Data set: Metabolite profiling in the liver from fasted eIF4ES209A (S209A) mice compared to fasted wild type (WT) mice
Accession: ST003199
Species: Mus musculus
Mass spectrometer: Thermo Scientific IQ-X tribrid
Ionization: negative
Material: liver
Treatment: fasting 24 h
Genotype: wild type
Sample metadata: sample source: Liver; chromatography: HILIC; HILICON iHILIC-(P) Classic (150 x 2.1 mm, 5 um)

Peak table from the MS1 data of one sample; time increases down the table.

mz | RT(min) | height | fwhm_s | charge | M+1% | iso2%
358.851 | 12.65 | 2.0e4 | 16 | - | - | -
123.045 | 12.65 | 1.4e4 | 273 | - | - | -
260.874 | 12.70 | 1.3e5 | 14 | - | - | -
158.925 | 12.70 | 9.9e4 | 9 | - | - | -
478.790 | 12.70 | 7.1e4 | 9 | - | - | -
143.915 | 12.70 | 5.8e4 | 85 | - | - | -
194.927 | 12.70 | 4.1e4 | 8 | - | - | -
500.773 | 12.70 | 3.1e4 | 9 | - | - | -
338.817 | 12.70 | 2.9e4 | 6 | - | - | -
316.869 | 12.70 | 2.3e4 | 8 | - | - | -
298.858 | 12.70 | 1.9e4 | 6 | - | - | -
576.767 | 12.70 | 1.4e4 | 6 | - | - | -
522.754 | 12.70 | 1.3e4 | 11 | - | - | -
96.960 | 12.73 | 1.6e5 | 11 | - | - | -
196.895 | 12.76 | 8.3e4 | 14 | - | - | -
282.855 | 12.76 | 3.1e4 | 17 | - | - | -
276.847 | 12.76 | 2.6e4 | 14 | - | - | -
191.020 | 12.78 | 1.2e5 | 17 | 1 | 7 | -
298.829 | 12.78 | 1.4e4 | 17 | - | - | -
94.993 | 12.81 | 4.6e4 | 51 | - | - | -
266.089 | 12.81 | 1.4e4 | 193 | - | - | -
117.929 | 12.86 | 2.7e4 | 159 | - | - | -
109.041 | 12.86 | 1.8e4 | 219 | - | - | -
135.045 | 12.86 | 1.5e4 | 278 | - | - | -
96.009 | 12.89 | 5.6e4 | 281 | - | - | -
99.926 | 12.89 | 1.7e4 | 159 | - | - | -
185.112 | 12.89 | 1.3e4 | 219 | - | - | -
207.955 | 12.91 | 4.0e4 | 13 | - | - | -
93.019 | 12.91 | 1.7e4 | 32 | - | - | -
107.934 | 12.94 | 2.0e4 | 200 | - | - | -
126.056 | 12.94 | 1.8e4 | 272 | - | - | -
99.009 | 12.94 | 1.7e4 | 13 | - | - | -
212.075 | 13.02 | 3.4e4 | 268 | - | - | -
93.001 | 13.05 | 2.0e5 | 193 | - | - | -
90.971 | 13.05 | 4.7e4 | 182 | - | - | -
99.009 | 13.05 | 1.6e4 | 6 | - | - | -
166.054 | 13.07 | 1.3e5 | 51 | - | - | -
340.840 | 13.07 | 2.1e4 | 9 | - | - | -
318.858 | 13.10 | 1.2e5 | 9 | - | - | -
158.925 | 13.10 | 4.6e4 | 13 | - | - | -
